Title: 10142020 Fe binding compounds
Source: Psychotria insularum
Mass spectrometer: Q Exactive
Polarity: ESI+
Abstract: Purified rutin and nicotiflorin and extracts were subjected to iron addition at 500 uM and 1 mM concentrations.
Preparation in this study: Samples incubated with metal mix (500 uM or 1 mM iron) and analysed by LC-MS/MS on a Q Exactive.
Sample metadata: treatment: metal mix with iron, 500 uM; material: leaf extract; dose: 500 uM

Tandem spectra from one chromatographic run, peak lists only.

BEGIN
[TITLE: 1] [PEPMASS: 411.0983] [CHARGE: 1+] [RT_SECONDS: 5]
Ion m/z	RelativeIntensity
365.0930	7
305.0716	8
275.0610	11
263.0613	7
257.0509	7
249.0457	8
245.0509	100
231.0354	4
227.0402	7
215.0410	3
197.0298	9
185.0293	14
173.0304	4
167.0193	8
161.0298	3
155.0189	10
143.0195	14
129.0035	4
END

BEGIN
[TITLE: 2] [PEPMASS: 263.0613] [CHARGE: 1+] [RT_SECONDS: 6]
Ion m/z	RelativeIntensity
263.0612	38
244.9819	8
233.0517	2
221.0496	2
203.0404	46
191.0405	9
185.0297	5
173.0297	26
167.0190	2
161.0297	89
155.0190	8
143.0191	100
131.0191	4
119.0195	8
116.9862	3
113.0090	2
101.0090	5
98.9759	4
END

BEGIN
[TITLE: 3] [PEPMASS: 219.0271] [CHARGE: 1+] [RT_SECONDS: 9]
Ion m/z	RelativeIntensity
219.0256	19
200.9255	16
190.9537	8
177.0247	10
177.0075	15
151.1220	5
134.9965	65
119.0195	11
116.9864	100
110.1497	6
101.0654	5
98.9760	100
86.0971	6
END

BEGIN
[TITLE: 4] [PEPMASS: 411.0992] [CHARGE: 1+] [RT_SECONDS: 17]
Ion m/z	RelativeIntensity
365.0936	6
305.0722	6
275.0615	11
263.0615	7
257.0513	5
249.0459	7
246.9440	7
245.0509	100
232.9286	4
231.0350	4
227.0404	8
197.0299	7
185.0298	15
173.0297	5
167.0192	8
161.0297	4
155.0190	9
143.0192	14
END

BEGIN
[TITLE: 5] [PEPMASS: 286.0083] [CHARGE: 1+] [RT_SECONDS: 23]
Ion m/z	RelativeIntensity
267.9989	1
263.0259	4
262.9926	65
244.9821	100
234.9969	6
226.9713	8
220.9820	2
216.9869	4
216.9522	2
192.9874	1
174.9765	3
141.0186	4
134.9967	6
116.9863	14
98.9759	25
93.0552	4
84.9602	3
75.0447	2
END

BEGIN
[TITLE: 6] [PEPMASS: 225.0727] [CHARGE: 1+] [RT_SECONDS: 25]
Ion m/z	RelativeIntensity
202.0564	3
184.0457	11
179.0403	36
165.0513	3
161.0297	95
160.0457	10
143.0356	1
143.0190	4
142.0351	100
137.0297	8
124.0246	16
119.0193	78
101.0088	21
82.9982	1
END

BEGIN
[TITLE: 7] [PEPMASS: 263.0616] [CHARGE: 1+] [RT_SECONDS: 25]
Ion m/z	RelativeIntensity
263.0614	30
221.0506	3
216.9961	3
203.0403	42
198.9855	7
191.0403	8
185.0297	4
173.0297	22
161.0297	77
156.9751	3
155.0190	9
150.9916	8
143.0191	100
132.9811	4
131.0193	4
119.0193	8
101.0089	6
98.9759	3
END

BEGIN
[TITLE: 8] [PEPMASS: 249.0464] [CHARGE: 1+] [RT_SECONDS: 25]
Ion m/z	RelativeIntensity
249.0459	88
230.9665	15
221.0510	9
189.0247	100
184.9700	8
177.0247	12
173.0297	21
171.0143	11
161.0297	25
159.0140	29
155.0191	37
150.9916	25
147.0141	80
143.0192	72
132.9810	13
129.0036	99
119.0193	19
101.0089	12
END

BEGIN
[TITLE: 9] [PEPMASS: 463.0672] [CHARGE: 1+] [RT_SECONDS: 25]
Ion m/z	RelativeIntensity
463.0672	15
403.0531	9
319.0192	11
301.0124	60
283.0052	37
259.0068	15
252.9957	11
245.0509	18
240.9961	56
234.9873	6
232.0350	10
228.9972	13
216.9972	7
211.0294	5
210.9861	15
198.9861	100
192.9765	6
180.9751	66
END

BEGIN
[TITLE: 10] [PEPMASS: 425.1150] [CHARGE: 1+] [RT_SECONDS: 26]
Ion m/z	RelativeIntensity
425.1143	3
365.0938	4
305.0721	6
275.0615	11
263.0614	18
257.0507	5
245.0508	100
227.0403	7
215.0401	4
203.0401	10
197.0298	7
191.0403	2
185.0297	14
173.0297	8
167.0191	6
161.0297	13
155.0191	9
143.0191	22
END

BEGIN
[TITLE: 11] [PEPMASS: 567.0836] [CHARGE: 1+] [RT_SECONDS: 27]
Ion m/z	RelativeIntensity
405.0285	8
387.0179	8
381.0793	14
369.0065	8
365.1059	47
345.0079	16
326.9967	8
314.9962	8
296.9864	28
284.9865	100
283.0080	7
278.9759	12
266.9758	41
242.9787	15
224.9777	35
206.9669	9
203.0530	12
185.0425	7
END

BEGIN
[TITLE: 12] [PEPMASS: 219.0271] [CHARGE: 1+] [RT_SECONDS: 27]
Ion m/z	RelativeIntensity
219.0265	100
201.0357	15
177.0244	18
177.0070	11
172.9535	59
161.0295	22
160.0456	85
159.0145	24
154.9422	26
146.0300	20
143.0191	14
142.0350	21
134.9967	37
119.0193	40
116.9863	54
101.0087	11
99.9792	11
98.9759	51
END

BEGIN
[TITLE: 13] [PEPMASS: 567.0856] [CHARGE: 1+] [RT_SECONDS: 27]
Ion m/z	RelativeIntensity
567.0845	9
405.0282	7
387.0183	9
381.0799	12
369.0071	8
365.1061	50
345.0063	13
326.9978	9
314.9969	7
296.9862	25
284.9865	100
283.0082	7
278.9760	10
266.9761	44
242.9790	15
224.9779	38
203.0527	10
180.9765	6
END

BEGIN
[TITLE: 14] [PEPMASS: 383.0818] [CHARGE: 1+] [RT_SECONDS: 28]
Ion m/z	RelativeIntensity
383.0805	86
365.0393	7
337.0944	7
281.0183	9
263.0624	11
263.0078	40
237.0286	7
219.0176	7
203.0536	100
193.0021	11
177.0074	12
174.9916	8
170.9967	6
158.9967	24
150.9917	8
143.0191	14
132.9812	6
98.9759	13
END

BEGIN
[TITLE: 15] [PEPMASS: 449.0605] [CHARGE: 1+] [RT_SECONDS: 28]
Ion m/z	RelativeIntensity
406.9970	10
403.0501	29
388.9876	10
381.0795	60
365.1060	100
287.0049	11
283.0068	49
252.9966	15
240.9958	16
226.9810	38
210.9857	23
203.0529	29
196.9707	25
192.9754	30
185.0423	15
184.9705	13
180.9750	75
166.9601	90
END

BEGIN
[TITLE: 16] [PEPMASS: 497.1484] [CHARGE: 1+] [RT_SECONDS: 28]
Ion m/z	RelativeIntensity
497.1457	8
365.1031	4
335.0938	9
331.0367	6
317.0835	17
316.9886	5
275.0731	11
257.0612	3
245.0489	21
241.0046	5
239.0515	6
229.0047	4
227.0525	16
215.0517	100
198.0253	3
185.0295	4
173.0413	9
143.0194	3
END

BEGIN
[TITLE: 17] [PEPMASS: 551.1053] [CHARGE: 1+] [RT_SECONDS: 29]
Ion m/z	RelativeIntensity
371.0431	6
365.1060	49
329.0331	12
311.0233	6
299.0222	15
287.0227	7
281.0122	36
269.0121	100
268.9861	8
251.0011	18
209.0017	10
208.9725	37
207.0114	6
203.0532	14
190.9934	9
185.0421	7
177.0009	7
165.0012	12
END

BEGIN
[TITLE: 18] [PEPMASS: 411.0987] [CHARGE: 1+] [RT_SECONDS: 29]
Ion m/z	RelativeIntensity
365.0934	6
305.0720	7
275.0614	11
263.0614	7
257.0507	6
249.0457	7
245.0508	100
231.0354	4
227.0402	8
197.0297	7
189.0246	4
185.0297	15
173.0297	4
167.0191	7
161.0296	4
155.0191	10
143.0191	15
129.0035	4
END

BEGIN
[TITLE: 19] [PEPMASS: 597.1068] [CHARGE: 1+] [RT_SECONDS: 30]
Ion m/z	RelativeIntensity
417.0482	82
407.0530	15
389.0420	13
381.0707	15
347.0303	16
341.0194	15
329.0219	37
321.0500	26
305.0217	23
287.0099	57
279.0400	20
261.0286	100
243.0184	28
241.0032	12
219.0182	13
201.0073	17
189.0074	11
170.9962	25
END

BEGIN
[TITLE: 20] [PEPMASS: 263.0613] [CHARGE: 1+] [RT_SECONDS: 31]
Ion m/z	RelativeIntensity
263.0614	31
248.9771	5
230.9664	6
203.0403	42
198.9859	4
191.0404	9
185.0297	5
173.0297	24
161.0297	79
155.0191	9
150.9916	11
143.0191	100
132.9810	6
131.0192	4
119.0193	8
116.9863	4
101.0088	5
98.9759	5
END

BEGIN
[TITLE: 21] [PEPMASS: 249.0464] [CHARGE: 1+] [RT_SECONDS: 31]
Ion m/z	RelativeIntensity
249.0463	84
234.9966	12
234.9618	12
230.9664	22
216.9509	19
189.0248	100
177.0249	13
173.0298	20
163.0272	11
161.0298	25
159.0144	27
155.0191	39
150.9916	30
147.0140	70
143.0192	65
132.9810	16
129.0036	89
119.0194	18
END

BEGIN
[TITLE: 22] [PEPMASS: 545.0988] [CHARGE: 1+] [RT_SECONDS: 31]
Ion m/z	RelativeIntensity
527.0928	48
381.0708	12
365.0963	16
365.0397	13
321.0496	27
291.0388	10
279.0388	25
273.0283	10
263.0078	26
261.0284	100
245.0510	28
243.0178	30
219.0180	32
201.0073	38
189.0073	10
182.9966	15
170.9966	19
158.9967	22
END

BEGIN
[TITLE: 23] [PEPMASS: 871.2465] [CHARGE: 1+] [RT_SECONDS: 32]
Ion m/z	RelativeIntensity
529.1251	65
529.0463	6
511.1178	29
365.0996	13
349.0626	31
307.0499	7
305.0735	10
289.0398	10
277.0400	10
275.0616	12
259.0305	9
257.0510	7
247.0296	34
245.0509	100
203.0390	6
185.0299	15
155.0190	8
143.0193	11
END

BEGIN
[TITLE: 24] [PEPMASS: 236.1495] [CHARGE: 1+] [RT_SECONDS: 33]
Ion m/z	RelativeIntensity
236.1495	100
217.9523	3
194.0334	1
180.0415	1
177.0072	1
176.0232	24
162.0436	2
162.0308	3
158.0127	16
134.9967	6
131.0704	1
120.0201	2
116.9863	11
102.9689	1
98.9759	18
87.0448	2
84.9603	2
75.0448	1
END

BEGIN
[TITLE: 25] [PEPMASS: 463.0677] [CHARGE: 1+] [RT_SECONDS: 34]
Ion m/z	RelativeIntensity
463.0675	16
337.1469	4
319.0196	15
301.0135	58
283.0034	32
264.9946	4
260.9557	6
259.0045	15
256.9666	4
245.0508	23
240.9964	56
238.9639	4
228.9955	12
210.9873	6
198.9858	100
185.0301	5
180.9761	43
155.0182	4
END

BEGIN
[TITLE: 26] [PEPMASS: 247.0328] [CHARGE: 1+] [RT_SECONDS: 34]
Ion m/z	RelativeIntensity
247.0323	18
232.9991	52
187.0088	14
185.0300	13
179.0404	18
177.0246	47
172.9538	18
161.0298	100
159.0141	43
157.0349	33
145.0348	15
143.0191	34
119.0194	66
115.0243	13
103.0246	43
101.0089	23
98.9848	11
98.9759	13
END

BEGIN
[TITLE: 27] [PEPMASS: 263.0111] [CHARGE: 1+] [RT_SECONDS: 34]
Ion m/z	RelativeIntensity
248.9768	43
244.9818	56
230.9665	57
216.9962	16
203.0403	49
198.9857	26
177.0073	26
173.0299	26
161.0297	80
158.9966	15
156.9746	12
150.9916	69
143.0191	100
134.9966	16
132.9810	32
116.9863	33
98.9759	46
84.9603	12
END

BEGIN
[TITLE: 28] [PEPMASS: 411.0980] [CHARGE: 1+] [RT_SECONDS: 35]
Ion m/z	RelativeIntensity
365.0932	6
305.0718	7
291.0040	6
275.0619	10
263.0614	7
257.0511	6
249.0463	6
245.0508	100
231.0353	4
227.0406	8
197.0295	7
189.0247	4
185.0298	11
173.0295	6
167.0191	6
161.0294	4
155.0192	9
143.0190	13
END

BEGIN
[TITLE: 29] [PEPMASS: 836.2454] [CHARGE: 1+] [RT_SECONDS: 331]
Ion m/z	RelativeIntensity
667.1825	11
421.0948	10
403.0806	28
391.0834	10
361.0704	22
301.0710	43
285.0755	15
273.0757	60
259.0601	16
257.0814	22
247.0603	18
231.0662	10
205.0500	10
165.0556	29
163.0391	100
147.0443	62
139.0393	14
131.0487	9
END

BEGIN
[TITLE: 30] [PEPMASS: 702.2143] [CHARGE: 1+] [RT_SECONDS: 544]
Ion m/z	RelativeIntensity
445.1201	8
429.0903	33
373.0817	8
371.1017	32
359.0287	73
355.0702	100
313.2605	9
313.2213	12
299.0621	66
297.0821	9
285.0103	61
281.0502	10
268.9790	19
225.0426	28
223.0639	53
167.0557	21
149.0448	14
91.0580	74
END
